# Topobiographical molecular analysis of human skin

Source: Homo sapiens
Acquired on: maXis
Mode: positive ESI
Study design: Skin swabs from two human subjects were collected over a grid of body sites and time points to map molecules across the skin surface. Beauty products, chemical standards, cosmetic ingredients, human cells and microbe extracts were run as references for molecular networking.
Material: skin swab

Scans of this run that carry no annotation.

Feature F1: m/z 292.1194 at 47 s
132.0632:50 132.1040:60 133.1069:63 157.0797:58 160.0599:305 161.0693:55 226.9585:63 241.9184:66 292.1159:999

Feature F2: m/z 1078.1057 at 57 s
157.0841:999 158.0840:116 159.0845:126 588.0394:76 677.7783:66 944.0063:63 948.4463:69 1056.9380:43

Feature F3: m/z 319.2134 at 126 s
133.9937:75 171.0987:999 172.1035:101 173.1047:66 207.0740:63 209.0700:75 226.0906:66 260.0545:69 283.1721:60 299.9611:75 319.2094:47

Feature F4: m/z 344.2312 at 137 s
118.0852:44 133.0858:430 134.0888:49 163.0760:51 175.0907:49 177.1114:383 212.8502:61 221.1403:147 222.1488:77 239.1434:112 240.1547:49 247.2446:44 283.0186:51 283.1810:51 284.1873:35 304.8917:51 327.0834:40 327.2003:999 327.2408:110 328.2056:119 329.2054:56 342.2776:44

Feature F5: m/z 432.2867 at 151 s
121.0833:72 131.0757:79 133.0855:532 177.1118:141 208.0309:69 210.0344:65 265.1646:155 283.1723:65 284.1870:76 309.1913:110 327.2048:48 353.2105:72 371.2268:120 390.1878:69 415.2550:999 415.3294:82 416.2597:137 417.2628:55 432.2862:185

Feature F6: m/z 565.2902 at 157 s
270.9356:61 368.1353:96 399.8250:61 407.1171:61 465.1461:80 481.9362:64 507.1263:74 565.2827:999

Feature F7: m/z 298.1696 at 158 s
95.0474:67 106.0446:77 106.0859:999 107.0872:110 107.1119:73 118.9770:70 124.0473:47 151.0415:140 179.0032:63 189.9574:70 193.0875:223 195.0945:80 219.2057:73 229.0029:77 250.0662:63 257.2494:200 258.2514:57 261.0175:70 263.2773:67 275.2613:63 276.0714:73 296.0899:93

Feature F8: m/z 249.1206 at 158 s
100.9900:792 113.9650:654 145.0163:551 161.0618:792 176.0786:654 189.0428:482 193.0027:654 193.0635:723 195.1020:689 203.0231:689 205.0948:999 207.0542:723 229.1743:689 232.8913:758 247.0851:654

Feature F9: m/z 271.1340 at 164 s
133.0828:37 145.0193:78 151.0369:34 157.0252:34 158.9626:55 159.0672:44 161.0669:62 163.0274:48 164.0758:34 166.0810:50 171.1382:44 189.0426:78 193.0626:35 196.0891:50 197.0899:41 211.9895:35 220.1102:41 233.0699:51 233.2282:60 234.0731:35 243.9140:39 271.1314:999

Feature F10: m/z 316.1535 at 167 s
86.9705:46 123.0645:46 141.0435:40 146.9913:38 149.0573:202 150.0636:62 166.0938:46 177.1106:64 196.0974:46 208.0968:53 219.0790:36 230.1083:77 241.1398:44 252.1327:44 261.1234:36 263.1481:36 296.1958:36 305.1612:124 306.1413:46 306.6750:47 314.1400:82 316.1494:999

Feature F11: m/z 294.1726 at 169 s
98.0291:419 132.0676:419 144.0731:645 166.0875:451 167.0971:355 173.0918:355 188.1012:628 189.0373:338 197.1400:338 207.0522:661 229.0780:371 232.1350:387 233.0689:999 240.1128:387 246.0580:516 249.1189:387 255.2296:371 271.1286:403 272.9419:338 277.0991:371 285.1609:693 286.1678:371

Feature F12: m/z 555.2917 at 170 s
119.0116:80 135.1331:80 193.0587:267 211.0660:135 212.0705:102 220.0718:88 229.0763:311 230.0782:102 247.0853:223 288.1184:80 296.1822:80 297.1101:95 352.1350:88 365.1686:106 383.1741:999 384.1750:124 385.0950:84 385.1738:132 385.2472:80 401.1868:274 423.1287:84 537.0552:88

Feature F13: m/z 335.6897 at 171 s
133.0866:252 177.1130:75 183.0754:110 197.1083:84 208.1034:95 230.1175:60 233.0660:64 252.1301:95 261.1353:86 263.1503:77 277.0965:86 294.1670:60 305.1538:64 316.1843:153 316.6808:80 317.1855:97 318.6660:60 321.1211:77 325.1968:75 327.1721:999 327.6732:265 332.3278:60

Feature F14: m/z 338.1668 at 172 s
133.0869:71 174.0819:33 177.1082:62 186.0901:41 197.1150:41 199.0990:32 208.1006:35 230.1123:77 241.1306:35 251.0921:33 252.1230:60 259.1194:45 260.1221:35 261.1286:33 274.1410:39 327.1717:317 327.6726:134 328.1683:41 328.6736:41 335.6570:92 336.1520:86 338.1631:999

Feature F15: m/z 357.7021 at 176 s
133.0853:103 144.0748:56 163.0753:77 177.1100:55 199.0599:74 230.1151:142 252.1251:132 259.1148:55 263.1494:58 274.1423:80 305.1553:70 338.1943:308 338.6915:146 339.1949:94 341.1568:88 346.7052:136 347.2107:87 347.7091:62 349.1834:999 349.6849:239 350.1864:116 351.1954:51

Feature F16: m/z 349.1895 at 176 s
99.0415:188 133.0852:118 143.0719:76 151.0972:79 153.0815:91 177.1082:143 185.1141:999 186.0851:137 186.1174:234 187.1276:82 208.1012:176 217.1030:137 219.1215:112 230.1111:103 264.1552:79 294.1633:79 296.1469:137 331.1741:79 338.1921:380 338.6947:349 346.6998:82 349.1859:638

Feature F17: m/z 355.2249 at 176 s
99.0454:58 129.0531:42 133.0858:100 199.1017:42 207.0530:53 208.1007:86 228.1371:42 252.1256:133 255.1025:42 261.1341:47 277.0909:42 287.1496:45 296.1536:127 307.6785:44 335.6540:70 338.1920:385 338.6972:269 346.7059:230 347.2085:86 349.1858:999 349.6849:172 350.1947:59

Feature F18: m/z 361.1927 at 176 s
100.0511:468 105.0327:510 113.0225:446 133.0862:489 143.1028:510 151.9888:489 163.0789:786 182.0724:489 186.1132:468 201.0780:659 217.0723:999 219.0882:468 230.1143:468 250.0880:510 258.0546:468 260.1251:552 309.1239:531 331.1724:489 345.1844:446 348.1691:468 358.2574:468 359.1385:510

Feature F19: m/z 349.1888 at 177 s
111.0455:65 125.0931:56 133.0832:115 185.1147:999 186.0890:78 186.1170:108 208.0948:84 219.1223:58 230.1131:115 241.1305:115 252.1258:125 253.1313:61 255.0804:58 261.1318:102 285.1575:76 296.1509:93 305.1580:117 327.6759:63 338.1908:400 338.6977:231 346.7130:99 347.1877:61

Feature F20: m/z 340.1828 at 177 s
113.0606:15 133.0865:29 144.0742:18 163.0711:28 166.0902:58 175.0412:18 177.1117:21 188.1034:39 189.0531:21 210.1183:34 217.1124:15 219.1253:20 220.1221:13 232.1243:26 254.1424:14 329.1859:147 329.6901:51 330.1853:37 337.6724:21 338.1071:40 338.1706:51 340.1783:999

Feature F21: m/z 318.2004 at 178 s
102.0686:100 121.0242:122 124.0779:151 132.0768:92 133.0864:999 134.0901:136 142.0915:81 155.0979:170 168.1062:85 177.1124:763 179.1149:85 191.1182:88 199.1254:398 221.1378:372 222.1392:88 226.0580:122 229.0481:85 263.2031:85 265.1634:136 274.1719:85 309.1920:221 318.1963:571

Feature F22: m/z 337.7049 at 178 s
133.0842:120 144.0794:44 166.0903:152 177.1140:77 188.1042:101 189.0450:43 199.1327:63 207.0552:42 210.1143:62 221.1379:56 232.1305:76 243.1183:54 251.0849:40 254.1436:104 307.1795:57 318.1940:180 318.6977:52 319.1962:40 326.7088:92 329.1888:999 329.6885:398 330.1906:73

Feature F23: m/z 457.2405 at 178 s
133.0825:95 151.1001:72 177.1137:59 206.1113:65 233.0704:59 243.1174:52 305.1577:61 347.1352:56 349.1859:74 357.6672:56 369.2156:65 404.2259:77 413.2252:68 413.2535:72 419.2404:59 446.2449:196 446.7409:174 446.8134:59 447.2587:77 454.2232:122 454.7379:90 457.2369:999

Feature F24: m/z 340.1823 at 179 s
105.0336:79 163.0741:94 166.0869:47 177.1109:71 188.1000:92 189.1034:49 210.1164:94 217.1074:99 232.1305:86 251.0828:51 254.1384:79 263.1160:45 276.1606:47 299.9994:49 319.9487:54 329.1882:300 329.6883:148 330.1424:45 330.6917:49 338.1089:129 338.1716:69 340.1785:999

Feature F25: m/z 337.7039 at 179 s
133.0874:114 143.9938:87 144.0745:87 166.0889:94 181.0493:87 185.1193:87 188.1014:173 210.1146:90 231.0534:87 232.1298:114 254.1397:90 273.0801:114 274.1753:118 307.1733:138 308.9111:90 318.1933:102 318.6970:197 327.7122:90 329.1891:999 329.6910:350 331.1807:98 335.1828:114

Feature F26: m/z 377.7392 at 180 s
99.0437:71 133.0854:114 134.0881:62 177.1094:80 205.0950:44 230.1131:48 241.1387:43 252.1268:72 274.1369:71 296.1532:47 307.1714:57 318.6678:49 338.1899:46 349.1830:75 360.2067:438 360.7065:238 361.2072:78 368.7202:420 369.2201:183 371.1982:999 371.6987:425 372.2001:98

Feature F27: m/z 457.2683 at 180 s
133.0847:641 177.1123:507 178.1157:477 207.0569:358 232.1272:328 251.0778:417 272.1442:328 287.1493:402 289.1586:373 316.1814:373 338.1929:358 371.6871:328 379.6715:373 390.1795:328 432.2106:328 433.0832:343 433.2197:328 446.2396:641 446.7439:999 447.2407:477 451.7242:373 454.7434:402

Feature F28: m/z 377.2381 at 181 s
133.0867:140 177.1140:175 195.1232:57 208.1010:62 230.1141:57 241.1302:124 252.1245:124 263.1464:113 274.1405:106 303.1354:46 304.1419:41 331.1757:84 360.2068:630 360.7093:290 361.2083:77 368.7199:415 369.2236:116 369.7200:59 371.1978:999 371.7001:415 372.2061:91 377.2357:70

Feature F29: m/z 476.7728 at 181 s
162.0877:62 239.1445:64 243.1183:60 261.1324:62 269.1132:56 277.0953:79 283.1788:68 287.1419:87 305.1622:72 404.2273:66 432.2188:79 454.2262:114 457.2629:284 457.7657:133 458.2679:85 465.7776:187 466.2808:70 468.2549:999 468.7556:282 469.2618:278 469.7552:64 474.2997:93

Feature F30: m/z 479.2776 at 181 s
114.0669:83 133.0845:215 138.0630:81 177.1135:128 195.1206:98 228.1220:92 278.1030:95 283.1775:200 287.1503:95 338.1931:83 393.2031:140 415.7342:107 457.7644:95 468.2568:999 468.7572:596 469.2621:292 469.7634:110 476.2378:236 476.7406:176 477.2411:173 477.2704:373 477.7719:170

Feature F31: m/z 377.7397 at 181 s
99.0450:274 133.0863:115 205.0733:68 208.1004:78 241.1319:68 274.1371:180 275.1501:72 307.1978:78 316.1933:134 327.2008:87 340.1765:78 357.1781:75 360.2076:510 360.7032:243 361.7050:72 368.7173:318 369.2245:103 369.7157:106 371.1970:999 371.6971:333 372.2014:128 377.7380:134

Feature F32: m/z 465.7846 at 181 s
133.0859:145 142.0629:91 202.0863:69 240.1558:69 277.0960:69 285.1931:79 287.1572:69 302.7013:82 316.1650:75 327.1989:72 329.1637:69 362.0681:85 371.7024:85 394.2097:82 413.2368:85 446.2416:107 447.2226:79 457.2645:999 457.7675:496 457.9060:91 458.7573:79 465.7790:261

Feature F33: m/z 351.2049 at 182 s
133.0857:657 134.0881:129 144.0762:177 166.0905:243 173.0788:108 177.1140:516 188.1021:150 199.1252:309 210.1161:450 221.1346:276 230.1656:90 232.1282:111 243.1508:111 244.1562:162 254.1435:231 265.1646:162 307.1674:114 319.2055:162 340.2109:999 340.7079:417 341.2143:111 348.7227:330

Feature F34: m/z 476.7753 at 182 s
133.0859:121 177.1112:70 199.0927:60 243.1231:126 261.1304:85 277.0937:153 287.1439:62 306.1610:64 327.1938:85 349.1811:106 350.1779:74 393.2068:81 437.2375:74 454.2224:68 457.2681:249 457.7683:121 465.7773:315 466.2779:147 467.2806:74 468.2572:999 468.7560:452 469.2616:119

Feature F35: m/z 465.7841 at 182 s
99.0078:83 133.0869:131 174.0818:75 177.1080:165 195.1325:90 201.1154:83 228.1281:79 239.1587:94 261.1284:105 288.1521:79 351.0948:90 369.7159:98 371.6873:86 390.7336:79 393.2079:98 404.7334:83 413.2532:86 435.2530:90 457.2656:999 457.7629:346 458.2719:150 464.2257:180

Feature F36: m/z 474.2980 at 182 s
113.0610:73 133.0858:142 137.0628:109 261.1445:115 349.1837:166 393.2113:215 400.1945:76 402.0899:85 423.7013:79 429.0875:85 433.1993:73 454.2228:127 457.2675:463 457.7680:121 458.2693:124 459.2375:79 465.7778:493 466.2765:309 467.9672:73 468.2553:999 468.7548:551 474.2951:239

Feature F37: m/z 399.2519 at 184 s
111.0445:52 131.0689:34 133.0855:115 155.0718:32 177.1150:70 233.0689:48 252.1214:73 274.1407:41 287.1453:34 296.1463:41 349.1820:45 382.2195:369 382.7208:177 383.2151:71 390.7339:551 391.1946:60 391.2360:233 391.7362:80 392.2408:40 393.2122:999 393.7126:292 394.2177:48

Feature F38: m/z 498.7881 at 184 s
131.0689:74 133.0869:167 177.1121:63 199.0947:74 217.1025:80 261.1276:93 305.1543:55 349.1831:64 393.2131:105 476.2389:82 479.2763:253 479.7836:230 480.7786:62 487.7884:257 488.2952:135 488.7970:111 489.2997:60 490.2693:999 490.7705:561 491.2713:176 496.3084:80 496.7980:74

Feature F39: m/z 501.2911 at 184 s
111.0448:87 133.0856:71 233.0700:95 239.1267:78 239.1483:71 285.1633:70 305.1603:88 349.1870:93 357.1636:80 393.2131:90 415.1958:83 459.2289:73 468.2573:100 476.2367:148 490.2689:999 490.7723:648 491.2700:173 491.7752:81 498.2514:304 498.7786:285 499.2806:260 499.7854:83

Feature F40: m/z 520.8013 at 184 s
133.0847:176 137.0629:181 261.1299:285 305.1549:362 366.1582:176 393.2061:220 423.2108:154 489.1339:176 490.7666:159 498.7642:170 501.2935:489 501.7919:428 503.2477:181 509.8022:917 510.3008:631 510.7905:269 511.8068:159 512.2835:999 512.7794:944 513.2927:379 513.7852:203 518.3138:263

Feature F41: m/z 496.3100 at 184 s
111.0461:105 157.0900:72 305.1585:77 327.1761:73 349.1830:122 393.2110:120 432.2182:67 437.2322:88 476.2479:102 477.2365:107 479.2784:460 479.7780:276 480.2798:83 487.7919:536 488.2948:411 488.7915:228 489.8053:80 490.2691:999 490.7733:503 491.2733:132 491.7689:82 496.3062:203

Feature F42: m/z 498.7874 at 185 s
133.0832:155 177.1128:62 199.0979:60 217.1047:70 243.1214:76 261.1285:77 349.1851:110 393.2059:132 415.2498:62 437.2319:73 479.2786:278 479.7803:108 480.2808:62 481.2666:74 487.7903:489 488.2919:263 488.7982:123 490.2696:999 490.7716:481 491.2737:92 496.3065:155 498.7813:550

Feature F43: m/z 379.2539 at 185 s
133.0868:238 177.1118:173 183.0843:48 188.1008:137 210.1143:109 222.0791:46 232.1290:133 243.1497:64 254.1444:74 277.1001:56 298.1720:121 329.1840:74 362.2239:476 362.7227:158 362.7658:46 370.7369:503 371.2386:166 371.7316:91 373.2116:999 373.7140:184 374.2291:66 379.2485:193

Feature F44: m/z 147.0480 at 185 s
91.0547:255 93.0796:127 103.0551:999 104.0564:215 114.9712:134 130.0062:221

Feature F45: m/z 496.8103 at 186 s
133.0847:167 189.0439:74 199.0962:80 217.0992:63 233.0688:57 261.1342:114 305.1604:78 349.1855:234 350.1848:80 393.2124:61 437.2466:65 459.2106:76 479.2774:282 479.7774:158 480.2755:126 487.7899:584 488.2906:320 488.7933:65 490.2679:999 490.7677:531 491.2648:179 492.7725:63

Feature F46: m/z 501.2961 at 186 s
111.0459:123 133.0861:314 177.1106:123 217.1020:120 239.1489:143 272.1490:100 283.1795:100 294.1653:176 306.1659:105 349.1810:153 360.2031:171 371.2305:123 382.2285:105 404.2343:136 426.2482:143 490.2693:999 490.7655:414 491.2717:171 498.2517:183 498.7783:354 499.2788:374 499.7816:118

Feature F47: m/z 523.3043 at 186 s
95.0540:71 111.0435:97 133.0854:151 195.1224:83 239.1483:76 261.1310:158 283.1732:74 287.1475:132 288.1555:71 349.1834:100 371.2405:73 393.2127:78 437.2398:74 498.2529:103 501.2896:108 512.2812:999 512.7816:610 513.2853:242 520.2628:574 520.7909:610 521.2946:457 521.7956:159

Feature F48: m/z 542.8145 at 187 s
99.0429:79 111.0452:84 133.0857:71 195.1159:73 261.1312:119 321.1337:79 349.1824:102 393.2083:163 415.2026:73 520.2635:79 523.3032:194 523.8081:178 531.8169:228 532.3151:401 532.8163:194 534.2946:999 534.7989:355 535.2969:136 535.7939:94 540.3301:242 540.8327:205 542.8066:792

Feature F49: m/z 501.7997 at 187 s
111.0437:277 133.0847:999 151.0979:252 177.1108:410 195.1271:529 228.1279:277 239.1456:252 243.1204:312 272.1548:371 338.1937:361 383.2207:242 404.2344:321 437.2347:292 457.2587:356 470.2736:262 479.2834:321 479.7784:262 490.2712:549 490.7670:326 491.2611:282 498.7726:386 499.2807:297

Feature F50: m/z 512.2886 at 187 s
111.0437:53 133.0845:137 199.0904:59 243.1193:74 305.1550:121 327.2047:99 331.1723:75 349.1827:94 393.2117:78 448.2704:53 468.2549:62 470.7713:59 477.2153:55 480.2831:52 501.2915:741 501.7922:337 502.2979:102 502.7998:81 509.8044:499 510.2379:56 510.3023:257 512.2810:999

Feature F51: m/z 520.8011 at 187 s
133.0865:179 177.1138:51 199.0963:43 217.1056:48 239.1494:47 283.1776:50 287.1505:42 305.1562:43 349.1835:84 437.2364:50 479.2789:42 498.2462:52 501.2884:206 501.7978:102 509.8054:329 510.3053:204 510.8038:107 512.2825:999 512.7820:536 513.2852:164 518.3177:127 518.8201:97

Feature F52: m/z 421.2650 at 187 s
99.0450:61 111.0444:68 129.0542:119 133.0856:78 177.1132:49 233.0696:54 241.1355:71 260.1124:46 296.1507:75 307.1750:49 321.1205:68 347.1636:74 391.1948:64 404.2318:265 404.7325:184 412.7458:486 413.2482:357 413.7480:74 415.2239:999 415.7242:365 416.2212:55 421.2610:233

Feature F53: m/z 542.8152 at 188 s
133.0844:238 173.0760:126 177.1089:105 305.1576:119 349.1850:217 393.2106:200 415.1860:112 437.2367:132 510.0016:190 523.3022:177 523.8082:173 525.2885:105 531.8132:486 532.3152:275 532.8172:234 533.3182:119 534.2925:999 534.7938:557 535.3038:122 535.8006:99 540.3286:285 540.8259:150

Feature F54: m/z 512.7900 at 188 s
95.0502:91 133.0845:220 168.1241:98 199.1002:96 243.1294:93 261.1308:120 305.1543:118 306.1618:88 349.1877:157 393.2085:181 415.2151:110 437.2325:115 457.2606:179 479.2743:103 492.7855:91 501.2913:999 501.7913:546 502.2990:233 503.2962:105 509.8042:534 510.3042:512 510.8145:318

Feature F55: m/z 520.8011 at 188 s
111.0439:68 133.0865:177 199.1032:46 217.1060:52 241.1306:45 243.1194:83 331.1774:44 349.1845:68 393.2086:93 437.2400:83 498.2521:113 501.2920:214 501.7916:147 502.2957:52 509.8023:330 510.3059:236 510.8039:58 512.2831:999 512.7828:479 513.2867:254 518.3160:80 518.8138:81

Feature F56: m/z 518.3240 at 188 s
111.0439:67 133.0856:149 217.1049:124 243.1232:65 261.1356:79 305.1573:79 349.1838:183 393.2091:81 394.2116:68 437.2332:76 481.2601:68 498.2520:79 501.2900:247 501.7894:98 502.2927:103 509.8038:651 510.3062:247 510.8077:253 512.2806:999 512.7820:691 513.2894:168 518.3181:300

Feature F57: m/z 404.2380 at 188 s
133.0871:362 134.0911:113 144.0764:92 166.0974:81 177.1128:94 188.1062:84 197.1094:107 207.9850:87 210.1224:84 232.1286:97 254.1430:152 350.1941:94 384.2313:84 384.7373:121 392.7457:126 393.2070:100 393.2505:181 393.7503:97 395.2275:999 395.7294:475 396.2264:210 404.2386:236

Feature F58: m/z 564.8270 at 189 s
133.0863:229 173.0761:143 239.1475:129 305.1590:116 349.1824:236 393.2101:269 437.2346:186 478.2376:126 512.2880:149 523.8043:146 542.2850:133 542.7776:192 545.3245:153 553.8326:870 554.3289:355 554.8310:246 555.3273:113 556.3078:999 556.8087:511 557.3080:256 562.3431:275 562.8441:544

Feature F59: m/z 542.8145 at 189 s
133.0859:105 177.1104:67 217.1040:47 261.1293:81 287.1478:54 371.1699:45 371.2263:46 393.2077:93 520.2617:48 523.3034:174 523.8052:112 524.3113:53 531.8166:420 532.3189:235 532.8204:125 534.2960:999 534.7970:480 535.2983:162 535.8011:71 540.3297:212 540.8323:141 542.8081:840

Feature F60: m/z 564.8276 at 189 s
111.0445:148 133.0856:70 151.0980:71 177.1131:83 233.0634:70 305.1554:99 349.1839:88 375.2061:110 393.2107:139 394.2091:80 437.2343:172 481.2606:161 545.3158:110 553.8303:504 554.3315:433 554.8301:206 556.3064:960 556.8108:500 557.3073:160 562.3423:476 562.8431:418 564.8205:999

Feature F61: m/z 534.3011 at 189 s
133.0857:190 173.0782:40 177.1097:48 199.0965:41 217.1041:51 221.1376:47 261.1302:64 287.1460:47 305.1549:65 393.2038:67 415.2151:39 437.2300:79 463.2467:44 512.2716:42 523.3032:494 523.8040:313 524.3050:112 527.7430:52 531.7637:43 531.8190:686 532.3167:272 534.2959:999

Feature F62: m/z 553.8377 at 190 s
133.0874:361 217.1058:249 261.1329:118 283.1761:104 305.1582:139 349.1851:78 393.2069:129 437.2333:142 503.2965:83 512.3105:72 518.9982:91 542.7833:121 543.2839:131 545.3180:654 545.8181:195 546.3217:99 550.2679:195 550.7654:145 551.2691:195 551.7875:104 552.2662:115 553.8295:999

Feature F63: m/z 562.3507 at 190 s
133.0879:144 137.0652:92 217.1079:117 221.1415:97 243.1255:171 261.1325:312 305.1584:144 332.1835:92 349.1834:126 393.2108:166 394.2148:107 415.2321:102 437.2404:191 481.2592:154 542.2815:107 545.8282:84 553.8320:999 554.3305:630 554.8390:129 556.3080:972 556.8093:483 557.3081:369
